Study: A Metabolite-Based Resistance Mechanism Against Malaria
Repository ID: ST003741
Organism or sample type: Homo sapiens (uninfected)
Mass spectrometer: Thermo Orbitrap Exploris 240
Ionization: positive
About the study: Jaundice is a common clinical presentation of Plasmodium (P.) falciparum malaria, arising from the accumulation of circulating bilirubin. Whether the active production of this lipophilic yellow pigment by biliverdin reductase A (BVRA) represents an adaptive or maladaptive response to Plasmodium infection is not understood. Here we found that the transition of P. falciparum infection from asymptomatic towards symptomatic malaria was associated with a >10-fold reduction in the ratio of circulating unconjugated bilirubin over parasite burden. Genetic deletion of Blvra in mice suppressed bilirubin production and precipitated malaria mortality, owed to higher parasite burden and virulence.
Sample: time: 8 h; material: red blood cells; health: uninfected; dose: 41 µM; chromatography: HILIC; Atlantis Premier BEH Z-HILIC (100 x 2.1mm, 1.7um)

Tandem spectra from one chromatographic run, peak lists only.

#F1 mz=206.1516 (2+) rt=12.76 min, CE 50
53.841,0.169|58.065,0.194|84.080,0.292|87.386,0.167|88.022,0.150|94.267,0.179|119.418,0.177|206.152,1.000|329.298,0.160

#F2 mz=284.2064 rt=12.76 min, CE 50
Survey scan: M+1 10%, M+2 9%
50.975,0.833|59.661,0.831|64.329,0.936|65.655,0.831|75.358,0.828|82.731,0.881|99.513,0.977|100.991,1.000

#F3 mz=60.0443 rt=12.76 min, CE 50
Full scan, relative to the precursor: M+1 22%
42.034,0.014|43.018,0.350|60.044,1.000

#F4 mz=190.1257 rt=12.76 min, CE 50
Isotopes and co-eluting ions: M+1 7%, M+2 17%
48.733,0.487|69.271,0.514|112.413,0.551|112.772,0.508|136.622,0.506|190.128,1.000

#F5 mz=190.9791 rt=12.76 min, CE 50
50.795,0.900|70.401,0.806|90.849,0.861|92.134,1.000|138.892,0.829

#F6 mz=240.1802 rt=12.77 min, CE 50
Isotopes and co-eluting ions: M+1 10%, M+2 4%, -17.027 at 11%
89.165,0.891|94.978,0.869|214.480,1.000

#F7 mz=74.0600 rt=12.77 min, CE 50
46.065,1.000|74.060,0.069

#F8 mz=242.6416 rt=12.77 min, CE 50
58.065,0.473|84.044,0.428|84.081,1.000|205.075,0.405

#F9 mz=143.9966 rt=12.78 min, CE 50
41.947,0.197|72.081,1.000|129.021,0.310

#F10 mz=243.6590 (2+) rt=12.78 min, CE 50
55.529,0.539|56.181,0.499|60.991,0.571|70.065,0.956|84.044,1.000|84.081,0.729|99.788,0.529|114.091,0.565|247.740,0.547|310.694,0.528|453.830,0.557

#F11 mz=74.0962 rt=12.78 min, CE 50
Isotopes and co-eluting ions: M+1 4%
46.065,0.100|74.096,1.000

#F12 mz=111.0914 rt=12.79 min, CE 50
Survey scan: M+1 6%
70.065,0.195|111.092,1.000

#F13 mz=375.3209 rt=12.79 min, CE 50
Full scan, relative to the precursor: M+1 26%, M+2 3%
129.889,1.000

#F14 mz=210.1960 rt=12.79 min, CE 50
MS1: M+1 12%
60.263,1.000|102.772,0.902|106.076,0.775|114.942,0.974

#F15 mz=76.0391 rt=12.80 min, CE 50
55.084,0.385|55.824,0.378|76.039,1.000

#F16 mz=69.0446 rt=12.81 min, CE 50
42.462,0.103|58.658,0.095|62.938,0.099|69.045,1.000

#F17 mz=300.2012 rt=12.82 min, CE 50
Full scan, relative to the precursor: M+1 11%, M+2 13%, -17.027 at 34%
61.309,0.885|89.591,0.765|94.463,0.991|97.274,0.874|104.172,0.870|116.212,0.813|122.689,0.742|125.227,1.000

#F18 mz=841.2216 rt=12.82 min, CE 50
110.071,1.000|283.358,0.520|307.804,0.496

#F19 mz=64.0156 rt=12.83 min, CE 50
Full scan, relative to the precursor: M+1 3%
60.835,1.000

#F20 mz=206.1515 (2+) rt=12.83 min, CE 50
58.065,0.504|63.627,0.224|84.081,0.458|100.637,0.240|112.173,0.274|132.631,0.310|206.153,1.000|254.102,0.260

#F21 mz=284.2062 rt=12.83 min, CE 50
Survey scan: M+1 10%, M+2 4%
52.370,0.886|52.811,0.870|63.848,0.969|68.989,1.000|149.562,0.862

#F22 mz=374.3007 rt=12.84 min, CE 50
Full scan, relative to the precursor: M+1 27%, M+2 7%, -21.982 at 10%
53.519,1.000|56.031,0.988|59.156,0.933|61.113,0.880

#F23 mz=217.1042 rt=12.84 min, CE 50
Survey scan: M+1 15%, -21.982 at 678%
64.206,0.863|68.662,0.951|88.286,0.912|184.236,1.000

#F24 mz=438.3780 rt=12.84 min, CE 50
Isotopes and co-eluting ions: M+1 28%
60.909,0.776|89.059,1.000|92.900,0.852|217.965,0.844|255.833,0.817|307.190,0.825

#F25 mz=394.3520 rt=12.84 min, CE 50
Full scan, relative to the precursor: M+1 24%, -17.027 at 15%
52.634,0.728|73.523,0.590|91.377,0.631|170.621,0.576|323.255,1.000

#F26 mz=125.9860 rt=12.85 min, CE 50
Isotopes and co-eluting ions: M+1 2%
61.950,0.236|84.960,0.515|108.044,1.000

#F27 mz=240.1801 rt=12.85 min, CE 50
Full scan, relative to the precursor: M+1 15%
61.216,0.882|78.046,0.983|102.365,0.938|177.298,0.970|223.852,1.000

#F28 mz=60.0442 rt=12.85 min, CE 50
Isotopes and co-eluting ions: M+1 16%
42.034,0.017|43.018,0.397|60.044,1.000

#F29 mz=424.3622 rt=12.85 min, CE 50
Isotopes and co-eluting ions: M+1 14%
50.516,0.731|52.498,0.819|71.284,1.000|80.239,0.740|96.183,0.831|128.100,0.862|150.235,0.920

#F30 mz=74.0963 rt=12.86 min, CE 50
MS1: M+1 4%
46.065,0.111|74.096,1.000

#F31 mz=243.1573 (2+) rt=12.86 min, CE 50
52.774,0.452|54.521,0.441|66.607,0.422|67.270,0.558|76.070,0.574|84.044,1.000|84.081,0.677|121.465,0.422|290.973,0.511|445.368,0.481

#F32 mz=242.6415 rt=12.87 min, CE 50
51.103,0.356|53.021,0.359|65.209,0.364|69.427,0.416|80.611,0.339|84.081,1.000|99.330,0.396|131.585,0.404

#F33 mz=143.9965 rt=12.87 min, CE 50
72.081,1.000|98.060,0.273

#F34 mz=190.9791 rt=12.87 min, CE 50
51.144,0.890|57.919,0.859|76.233,1.000|77.383,0.890|110.120,1.000|165.315,0.879

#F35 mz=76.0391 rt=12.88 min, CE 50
41.294,0.784|43.221,0.769|73.974,0.817|74.322,0.839|76.039,1.000

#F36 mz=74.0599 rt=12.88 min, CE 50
46.065,1.000|74.060,0.081

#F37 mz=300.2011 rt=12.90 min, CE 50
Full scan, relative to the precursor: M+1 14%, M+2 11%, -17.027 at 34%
66.473,0.644|79.217,0.763|89.059,1.000|125.657,0.781|211.637,0.853

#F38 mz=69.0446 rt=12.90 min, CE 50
54.786,0.120|69.045,1.000

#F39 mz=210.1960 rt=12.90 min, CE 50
50.900,0.982|55.523,0.827|78.196,0.834|83.631,1.000|93.831,0.932|110.162,0.822|115.769,0.973|133.596,0.993

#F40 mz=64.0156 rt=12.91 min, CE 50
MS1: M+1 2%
52.370,1.000|62.431,0.853

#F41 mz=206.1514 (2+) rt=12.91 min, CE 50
56.433,0.198|58.065,0.415|64.844,0.252|88.714,0.216|94.950,0.337|206.152,1.000

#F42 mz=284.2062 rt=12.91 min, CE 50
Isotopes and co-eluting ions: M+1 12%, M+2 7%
60.145,0.964|87.072,0.892|94.804,0.856|151.682,1.000

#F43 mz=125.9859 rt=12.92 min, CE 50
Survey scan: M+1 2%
43.041,0.290|54.072,0.275|80.049,0.333|84.959,0.485|108.045,1.000

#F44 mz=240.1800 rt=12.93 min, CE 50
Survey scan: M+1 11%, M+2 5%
59.657,0.777|63.655,0.805|67.977,0.855|79.594,1.000|101.549,0.877|170.410,0.754|215.840,0.809

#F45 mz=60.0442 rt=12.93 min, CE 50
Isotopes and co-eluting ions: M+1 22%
42.034,0.026|43.018,0.354|60.044,1.000

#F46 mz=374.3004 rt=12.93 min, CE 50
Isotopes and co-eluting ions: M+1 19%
96.269,0.941|107.650,0.827|311.574,0.893|321.490,1.000|323.670,0.907|337.835,0.946|364.522,0.810

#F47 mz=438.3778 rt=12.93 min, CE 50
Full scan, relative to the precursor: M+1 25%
79.087,1.000|109.912,0.900|117.843,0.831|118.011,0.771|416.858,0.803

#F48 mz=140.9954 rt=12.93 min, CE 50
47.534,1.000|50.123,0.809|50.243,0.815|61.564,0.810|61.806,0.871|116.972,1.000

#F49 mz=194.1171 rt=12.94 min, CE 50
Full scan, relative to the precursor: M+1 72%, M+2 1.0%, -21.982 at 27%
58.065,0.295|107.049,0.137|135.044,1.000|194.117,0.518

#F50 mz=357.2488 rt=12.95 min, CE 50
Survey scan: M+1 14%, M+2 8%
70.050,0.620|70.065,0.890|99.872,0.546|155.993,0.667|236.067,0.625|357.251,1.000

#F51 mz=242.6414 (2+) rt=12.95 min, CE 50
56.125,0.825|81.141,0.734|82.634,0.737|137.412,1.000|138.029,0.720|174.572,0.781|277.207,0.832

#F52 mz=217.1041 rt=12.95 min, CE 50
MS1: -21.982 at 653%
57.120,0.988|73.751,0.876|132.252,0.930|139.310,1.000|187.402,0.900

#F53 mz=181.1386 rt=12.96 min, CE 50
61.059,0.353|74.078,1.000|121.087,0.152|181.139,0.160

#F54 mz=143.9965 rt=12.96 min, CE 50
58.036,0.248|58.942,0.275|72.081,1.000|85.874,0.259|116.042,0.309

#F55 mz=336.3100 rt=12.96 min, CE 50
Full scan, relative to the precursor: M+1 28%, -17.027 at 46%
100.679,1.000|125.143,0.784|157.460,0.837|188.679,0.842

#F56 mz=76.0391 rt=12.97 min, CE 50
41.171,0.626|46.189,0.641|53.430,0.611|55.354,0.697|69.708,0.610|76.039,1.000

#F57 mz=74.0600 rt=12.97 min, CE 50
46.065,1.000|74.060,0.080

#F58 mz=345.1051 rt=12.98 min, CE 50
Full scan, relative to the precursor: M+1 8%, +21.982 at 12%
61.892,0.694|94.913,0.845|127.087,1.000|144.884,0.771|285.187,0.761

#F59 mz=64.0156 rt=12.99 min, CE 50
40.002,0.703|41.051,0.700|41.387,0.861|42.325,0.878|42.939,0.709|44.650,0.824|45.127,0.875|45.875,0.915|45.878,0.876|46.001,0.706|46.060,0.769|50.766,0.865|53.024,0.737|55.059,0.835|55.599,1.000|56.576,0.820|56.663,0.922|56.667,0.819|59.925,0.741|60.065,0.853|61.266,0.867|61.287,0.928

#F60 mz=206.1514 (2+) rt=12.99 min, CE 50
58.065,0.443|70.065,0.388|73.608,0.177|79.980,0.204|84.081,0.222|107.265,0.178|107.887,0.182|108.416,0.207|126.592,0.196|144.770,0.181|206.151,1.000|368.606,0.225
